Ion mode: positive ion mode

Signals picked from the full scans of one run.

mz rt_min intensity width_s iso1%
113.968 0.05 5.0e1 2 -
113.964 0.10 4.5e1 5 -
158.964 0.43 6.9e1 14 -
151.037 0.69 1.1e2 4 -
110.003 0.70 7.3e2 4 -
140.963 0.70 3.6e2 5 -
182.964 0.70 2.3e2 3 -
413.889 0.70 1.5e2 4 -
225.991 0.70 1.3e2 3 -
669.843 0.70 1.3e2 3 -
128.021 0.70 1.3e2 5 -
224.993 0.70 1.2e2 4 -
640.891 0.70 1.2e2 4 -
641.882 0.70 1.0e2 3 -
639.885 0.70 1.0e2 2 -
382.935 0.70 9.0e1 3 -
700.804 0.70 7.8e1 4 -
642.876 0.70 6.7e1 4 -
383.933 0.70 5.6e1 4 -
270.952 0.70 4.8e1 2 -
112.008 0.71 2.6e2 4 -
111.012 0.71 2.6e2 4 -
213.918 0.71 2.5e2 4 -
299.905 0.71 1.1e2 4 -
670.837 0.71 9.8e1 4 -
231.927 0.71 9.0e1 3 -
244.873 0.71 8.1e1 2 -
673.834 0.71 7.2e1 3 -
202.975 0.71 6.8e1 3 -
183.967 0.71 6.6e1 4 -
214.916 0.71 6.3e1 5 -
441.876 0.71 4.5e1 3 -
100.025 0.71 4.2e1 4 -
254.945 0.72 3.1e2 4 27
200.974 0.72 1.5e2 4 -
112.969 0.73 1.3e2 5 -
114.990 0.73 9.6e1 4 17
510.789 0.77 1.4e2 3 -
778.644 0.77 1.2e2 2 -
610.725 0.78 1.4e2 3 -
1032.527 0.78 8.8e1 4 -
762.673 0.78 6.6e1 3 -
426.827 0.78 6.4e1 3 -
206.883 0.79 1.6e3 3 -
292.851 0.79 9.4e2 3 -
208.887 0.79 5.0e2 3 -
526.760 0.79 4.4e2 3 -
274.878 0.79 3.6e2 4 -
442.799 0.79 3.1e2 3 -
716.617 0.79 1.6e2 2 -
190.915 0.79 1.6e2 3 -
694.684 0.79 1.4e2 4 -
358.838 0.79 1.3e2 3 -
700.647 0.79 1.2e2 2 -
946.567 0.79 1.2e2 3 -
962.557 0.79 8.4e1 4 -
1200.450 0.79 7.5e1 3 -
1368.371 0.79 6.0e1 2 -
1284.419 0.79 5.6e1 2 -
594.747 0.79 5.3e1 3 -
1166.462 0.79 5.2e1 2 -
1000.518 0.79 4.6e1 2 -
542.734 0.79 1.1e3 3 9
122.924 0.79 9.4e2 4 -
460.774 0.79 4.0e2 4 -
374.813 0.79 1.8e2 2 -
294.851 0.79 1.3e2 4 -
712.660 0.79 1.1e2 3 -
1100.502 0.79 4.9e1 3 -
1106.494 0.79 4.7e1 3 -
1454.321 0.79 4.2e1 3 -
1458.311 0.79 4.1e1 3 -
185.035 0.82 3.2e2 2 -
105.114 0.82 8.5e1 2 -
196.878 0.82 3.8e1 3 -
258.113 0.85 9.2e1 3 -
130.050 0.85 3.6e2 4 -
102.056 0.85 9.4e1 3 -
149.066 0.85 4.6e1 3 -
147.078 0.86 2.2e2 4 -
215.022 0.86 1.0e2 3 7
219.030 0.87 1.4e2 4 -
203.057 0.88 3.9e1 5 -
455.119 0.89 2.7e2 3 -
138.055 0.90 2.7e2 3 -
293.067 0.91 3.8e2 2 -
263.019 0.92 4.5e2 7 -
265.026 0.92 5.2e1 4 -
161.094 0.92 4.2e1 3 -
723.199 0.93 2.9e2 3 27
247.043 0.93 8.4e1 3 -
382.085 0.94 6.5e2 6 -
383.084 0.94 5.3e2 5 -
365.107 0.94 4.1e2 4 -
335.068 0.94 3.2e2 2 -
127.040 0.94 2.1e2 4 -
145.052 0.94 1.3e2 3 -
1065.322 0.94 1.3e2 3 -
123.057 0.94 9.2e1 2 -
545.133 0.94 8.4e1 3 -
576.104 0.94 7.1e1 4 -
1066.311 0.94 5.1e1 3 -
348.072 0.95 6.3e2 3 -
276.122 0.95 2.3e2 3 -
148.065 0.95 1.0e2 6 -
707.217 0.95 9.7e1 2 -
696.219 0.95 5.1e1 3 49
739.153 0.96 9.7e1 3 -
396.041 0.96 6.9e1 4 -
837.147 0.96 4.1e1 3 -
275.998 0.97 5.1e1 3 -
531.065 0.97 4.1e1 4 -
517.013 0.98 5.9e1 3 -
265.022 0.98 4.8e1 3 -
118.089 1.02 7.6e1 5 -
322.972 1.09 4.7e1 8 -
118.086 1.10 4.5e1 5 -
277.974 1.11 9.6e1 9 -
277.035 1.11 5.0e1 7 -
322.977 1.12 5.3e1 3 -
141.961 1.22 4.0e1 11 -
348.070 1.30 6.4e2 4 -
364.072 1.30 4.3e1 3 -
161.095 1.32 4.2e1 3 -
185.009 1.35 6.9e1 8 -
133.032 1.41 5.2e1 6 -
141.964 1.41 4.6e1 5 -
150.061 1.42 1.0e2 5 -
133.035 1.42 6.0e1 5 -
242.993 1.47 1.1e2 4 -
449.971 1.47 8.3e1 3 -
405.978 1.47 6.0e1 3 -
113.026 1.47 4.9e1 3 -
169.015 1.48 1.6e2 4 -
450.985 1.48 4.6e1 3 -
337.094 1.49 1.9e2 3 -
393.987 1.50 2.7e2 3 -
437.980 1.50 2.4e2 3 -
129.019 1.50 2.4e2 4 -
438.982 1.50 2.0e2 4 -
139.004 1.50 2.0e2 4 11
157.016 1.50 6.0e1 4 -
215.018 1.50 5.8e1 3 -
322.092 1.50 5.1e1 8 34
230.993 1.50 5.0e1 4 -
147.033 1.50 4.4e1 3 -
111.010 1.51 6.3e1 3 6
228.970 1.62 5.2e1 3 -
123.045 1.67 1.6e2 8 -
165.056 1.69 1.5e2 8 -
141.961 1.78 6.5e1 22 -
322.086 1.81 1.4e2 6 22
158.965 1.81 5.0e1 12 -
643.171 1.81 4.5e1 3 -
158.962 1.82 5.8e1 5 -
330.059 1.82 4.2e1 5 -
332.138 1.83 1.0e2 2 21
113.038 1.83 5.4e1 4 -
165.056 1.87 3.3e2 3 -
484.117 1.87 7.1e1 5 -
614.169 1.87 4.5e1 3 -
307.082 1.88 2.8e2 4 31
136.078 1.88 1.4e2 3 -
308.084 1.88 6.2e1 3 -
147.047 1.88 5.8e1 3 -
130.050 1.88 4.7e1 3 -
123.046 1.88 4.7e1 4 -
101.024 1.89 1.0e2 3 -
408.004 1.89 6.5e1 3 -
355.080 1.89 3.8e1 4 -
289.976 1.89 5.0e1 3 -
141.963 1.91 4.5e1 4 -
132.101 1.96 2.9e2 4 -
268.104 1.97 8.1e2 3 -
269.111 1.98 1.7e2 3 -
136.063 1.98 1.5e2 3 -
141.961 2.00 5.7e1 6 -
132.100 2.05 4.3e2 4 -
152.058 2.05 7.1e1 2 -
133.109 2.05 5.1e1 3 -
158.964 2.11 5.8e1 13 -
141.960 2.11 5.2e1 5 -
128.955 2.11 3.8e1 11 -
158.966 2.13 7.3e1 3 -
113.968 2.15 3.9e1 11 -
568.141 2.20 5.7e1 2 -
113.965 2.23 4.0e1 13 -
128.954 2.26 4.1e1 4 -
538.132 2.30 7.1e1 3 -
141.961 2.33 5.0e1 24 -
130.966 2.35 4.0e1 5 -
158.963 2.48 7.8e1 19 -
113.966 2.49 5.3e1 16 -
130.970 2.49 4.5e1 15 -
167.092 2.55 9.5e1 4 -
131.053 2.55 4.5e1 3 -
120.079 2.55 5.1e2 3 -
121.086 2.55 7.0e1 3 -
166.085 2.56 5.2e2 3 -
384.117 2.63 4.3e1 3 -
141.958 2.64 4.1e1 7 -
128.956 2.70 4.6e1 12 -
220.121 2.71 2.1e2 4 -
219.050 2.78 5.6e1 3 -
113.967 2.79 5.1e1 14 -
141.962 2.84 4.4e1 18 -
219.051 2.85 6.5e1 2 -
130.967 2.90 4.4e1 18 -
474.178 2.93 1.8e2 3 -
158.964 2.98 8.7e1 42 -
130.971 2.98 4.4e1 13 -
235.148 3.10 6.9e1 2 -
113.966 3.12 5.0e1 30 -
448.198 3.14 2.1e2 3 -
141.963 3.15 4.2e1 14 -
128.953 3.15 3.9e1 11 -
188.071 3.20 4.6e2 3 14
205.099 3.20 1.8e2 3 -
561.242 3.26 1.0e2 3 -
338.093 3.29 1.4e2 4 -
158.964 3.32 9.0e1 30 -
141.960 3.32 4.1e1 10 -
231.172 3.35 8.4e1 4 -
147.047 3.42 4.5e1 4 -
113.967 3.49 4.8e1 13 -
130.970 3.49 4.5e1 20 -
128.953 3.50 3.8e1 14 -
113.964 3.53 4.1e1 6 -
613.148 3.59 3.9e1 4 -
581.150 3.60 2.4e3 3 31
113.967 3.60 4.7e1 24 -
177.056 3.64 9.3e1 3 -
128.956 3.67 4.6e1 11 -
130.971 3.73 4.2e1 13 -
406.169 3.77 4.4e1 7 -
595.166 3.78 9.8e1 4 -
581.148 3.79 4.2e3 3 32
613.143 3.79 7.6e1 3 40
563.142 3.79 6.1e1 3 -
634.063 3.79 5.3e1 3 -
608.106 3.79 5.1e1 3 -
1215.219 3.79 3.8e1 2 -
603.135 3.79 3.8e1 4 -
580.147 3.80 9.7e1 3 -
1214.185 3.80 5.1e1 3 -
680.067 3.80 5.0e1 2 -
579.136 3.81 6.1e1 4 -
128.955 3.81 4.1e1 3 -
406.164 3.83 5.6e1 8 22
634.070 3.85 3.9e1 4 -
563.137 3.86 5.2e1 2 -
565.154 3.88 3.1e3 3 29
547.147 3.89 8.3e1 4 -
449.106 3.92 5.1e1 4 -
209.158 3.92 5.0e1 3 -
611.161 3.92 2.3e3 3 31
664.077 3.92 6.0e1 4 -
665.082 3.92 4.8e1 4 -
727.221 3.97 6.4e1 3 -
113.965 3.98 4.5e1 7 -
595.169 3.99 8.6e1 3 -
337.057 4.00 5.5e2 5 19
592.113 4.05 4.7e1 2 -
665.084 4.05 4.2e1 4 -
566.160 4.06 2.0e3 3 25
547.149 4.06 1.7e2 4 -
1129.312 4.06 8.2e1 3 57
956.142 4.07 6.2e1 2 -
339.067 4.08 1.2e3 2 -
340.078 4.08 2.6e2 3 20
450.118 4.11 1.8e2 4 22
565.153 4.15 3.6e3 4 31
158.964 4.22 8.7e1 38 -
236.185 4.26 2.7e2 4 -
649.079 4.27 6.4e1 3 -
595.165 4.28 3.2e3 4 30
433.116 4.28 1.0e2 2 -
141.963 4.29 4.1e1 44 -
158.962 4.33 8.3e1 5 -
128.954 4.36 4.5e1 19 -
811.121 4.38 4.8e1 3 -
179.071 4.38 3.9e1 2 -
757.200 4.39 2.7e3 3 36
596.183 4.40 6.1e1 4 -
625.177 4.41 2.5e3 3 30
787.211 4.41 2.2e3 3 38
482.240 4.41 1.9e2 3 -
463.123 4.41 3.8e1 3 -
678.103 4.43 3.9e1 4 -
535.147 4.45 1.6e2 4 33
480.226 4.46 2.0e2 3 27
130.969 4.46 5.2e1 38 -
579.166 4.48 3.9e1 3 -
141.959 4.52 4.4e1 6 -
683.147 4.52 4.4e2 3 36
715.132 4.52 4.0e1 3 -
653.133 4.53 5.3e1 4 -
433.113 4.56 1.3e2 4 -
757.212 4.58 7.8e1 4 -
113.966 4.60 6.1e1 70 -
113.965 4.63 5.1e1 6 -
520.192 4.64 9.9e1 4 -
323.134 4.64 6.5e1 3 -
358.145 4.64 6.4e1 3 -
503.194 4.65 3.0e2 3 27
128.952 4.65 3.9e1 5 -
757.196 4.66 1.6e2 3 -
787.207 4.67 5.4e1 5 -
147.044 4.68 1.4e2 5 -
141.961 4.70 4.4e1 19 -
463.130 4.72 6.9e1 4 26
449.106 4.74 9.6e1 4 -
130.969 4.76 5.7e1 27 -
321.062 4.76 5.6e1 3 -
147.047 4.84 6.7e1 4 -
801.227 4.85 2.8e3 3 36
741.205 4.85 2.6e3 3 38
177.059 4.85 5.6e1 4 -
331.083 4.86 3.4e2 3 18
177.056 4.86 4.5e1 6 -
793.185 4.86 4.4e1 3 -
771.217 4.87 5.1e3 4 35
493.137 4.87 2.8e2 4 -
494.146 4.87 7.6e1 4 -
824.133 4.87 6.4e1 4 -
825.129 4.88 6.5e1 3 -
385.131 4.90 5.4e1 3 -
655.190 4.90 1.5e2 3 37
128.954 4.95 5.2e1 12 -
577.150 4.96 4.2e1 7 -
182.193 4.98 7.7e1 4 -
671.196 4.98 4.4e1 5 -
639.195 5.03 4.7e2 4 28
640.196 5.03 1.6e2 4 30
141.960 5.04 4.4e1 8 -
577.157 5.09 2.1e2 4 35
577.163 5.10 2.0e2 6 36
625.179 5.11 1.1e2 4 -
741.206 5.12 2.9e2 4 44
742.201 5.12 8.9e1 3 -
569.195 5.12 4.4e1 4 23
801.223 5.15 5.5e1 4 52
771.213 5.16 2.0e2 4 38
859.195 5.25 3.9e2 3 -
861.197 5.25 7.3e1 3 -
493.129 5.29 3.0e3 4 29
353.092 5.29 1.3e2 7 -
588.087 5.29 6.1e1 4 -
592.060 5.29 5.6e1 5 -
331.084 5.29 5.4e1 4 -
492.134 5.29 5.3e1 5 -
985.261 5.29 3.2e2 4 -
829.190 5.29 8.5e1 4 -
463.128 5.32 1.6e2 4 -
130.969 5.33 6.4e1 29 -
186.957 5.38 4.1e1 9 -
128.956 5.43 5.1e1 3 -
141.962 5.45 4.5e1 9 -
831.237 5.50 2.1e2 4 43
128.954 5.50 5.1e1 39 -
493.138 5.51 2.8e2 5 -
745.212 5.51 4.2e1 4 -
689.211 5.52 3.1e2 4 32
141.961 5.56 4.2e1 6 -
186.957 5.57 4.0e1 8 -
719.213 5.62 5.0e1 4 -
659.194 5.64 3.9e1 3 -
801.231 5.66 1.4e2 4 44
802.220 5.67 4.6e1 4 -
128.955 5.67 5.3e1 6 -
567.177 5.67 3.9e1 5 -
689.213 5.71 3.2e2 4 38
411.041 5.78 1.3e2 4 -
579.142 5.80 5.3e1 6 -
186.961 5.80 4.2e1 12 -
141.961 5.86 4.8e1 11 -
237.960 5.89 4.2e1 5 -
113.966 5.91 5.7e1 49 -
186.958 5.93 3.8e1 9 -
699.196 6.03 7.9e1 6 -
689.212 6.11 8.3e1 7 -
130.969 6.16 6.7e1 44 -
186.957 6.16 3.9e1 2 -
141.962 6.24 5.4e1 23 -
186.959 6.24 4.2e1 4 -
186.962 6.25 4.9e1 9 -
689.215 6.26 4.6e1 4 -
158.963 6.34 1.4e2 138 9
186.959 6.34 4.5e1 4 -
186.962 6.44 5.0e1 18 -
130.969 6.45 6.6e1 33 -
128.954 6.62 6.1e1 45 -
186.958 6.66 5.5e1 4 -
130.969 6.79 6.9e1 42 -
113.965 6.82 5.4e1 6 -
141.962 6.82 5.2e1 23 -
186.959 6.82 5.0e1 11 -
130.966 6.85 6.9e1 5 -
158.964 6.93 1.5e2 71 -
141.960 6.97 4.1e1 7 -
